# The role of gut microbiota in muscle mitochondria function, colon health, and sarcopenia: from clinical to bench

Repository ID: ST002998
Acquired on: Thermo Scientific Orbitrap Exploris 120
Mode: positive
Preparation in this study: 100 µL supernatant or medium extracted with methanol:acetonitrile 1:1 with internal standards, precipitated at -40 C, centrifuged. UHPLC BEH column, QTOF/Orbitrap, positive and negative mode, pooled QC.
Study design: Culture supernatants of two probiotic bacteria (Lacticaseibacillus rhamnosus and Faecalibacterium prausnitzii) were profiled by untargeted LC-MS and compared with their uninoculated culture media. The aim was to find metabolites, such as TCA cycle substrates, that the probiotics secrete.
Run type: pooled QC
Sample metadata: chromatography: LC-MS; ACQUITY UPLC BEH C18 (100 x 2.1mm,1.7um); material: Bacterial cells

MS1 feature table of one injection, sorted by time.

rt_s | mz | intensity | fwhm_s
169 | 283.1 | 1.9e6 | 3
169 | 461.3 | 1.4e6 | 6
169 | 112.1 | 1.4e6 | 10
169 | 754.1 | 1.4e6 | 3
169 | 746.5 | 1.4e6 | 4
169 | 768.8 | 1.3e6 | 3
169 | 739.1 | 1.1e6 | 3
169 | 753.8 | 1.1e6 | 4
169 | 754.5 | 7.9e5 | 3
169 | 790.5 | 5.0e5 | 5
170 | 711.4 | 6.2e6 | 3
170 | 769.5 | 3.1e6 | 5
170 | 659.4 | 2.3e6 | 3
170 | 783.5 | 1.9e6 | 5
170 | 783.1 | 1.7e6 | 3
170 | 798.2 | 1.5e6 | 5
170 | 797.8 | 1.5e6 | 4
170 | 588.3 | 1.5e6 | 3
170 | 783.8 | 1.5e6 | 3
170 | 768.5 | 1.4e6 | 4
170 | 212.1 | 1.2e6 | 3
170 | 769.1 | 1.1e6 | 4
170 | 760.5 | 1.1e6 | 6
170 | 1181.7 | 1.1e6 | 3
170 | 811.5 | 9.0e5 | 5
170 | 752.8 | 7.1e5 | 6
170 | 796.5 | 6.7e5 | 7
170 | 728.4 | 6.6e5 | 5
170 | 796.8 | 6.6e5 | 7
170 | 767.1 | 5.7e5 | 5
170 | 389.2 | 5.5e5 | 3
170 | 781.8 | 5.3e5 | 6
170 | 811.8 | 4.8e5 | 8
170 | 811.1 | 4.7e5 | 7
170 | 840.8 | 4.6e5 | 7
170 | 767.8 | 4.5e5 | 6
170 | 725.1 | 4.4e5 | 7
171 | 781.5 | 2.7e6 | 4
171 | 710.5 | 1.6e6 | 4
171 | 798.5 | 9.0e5 | 5
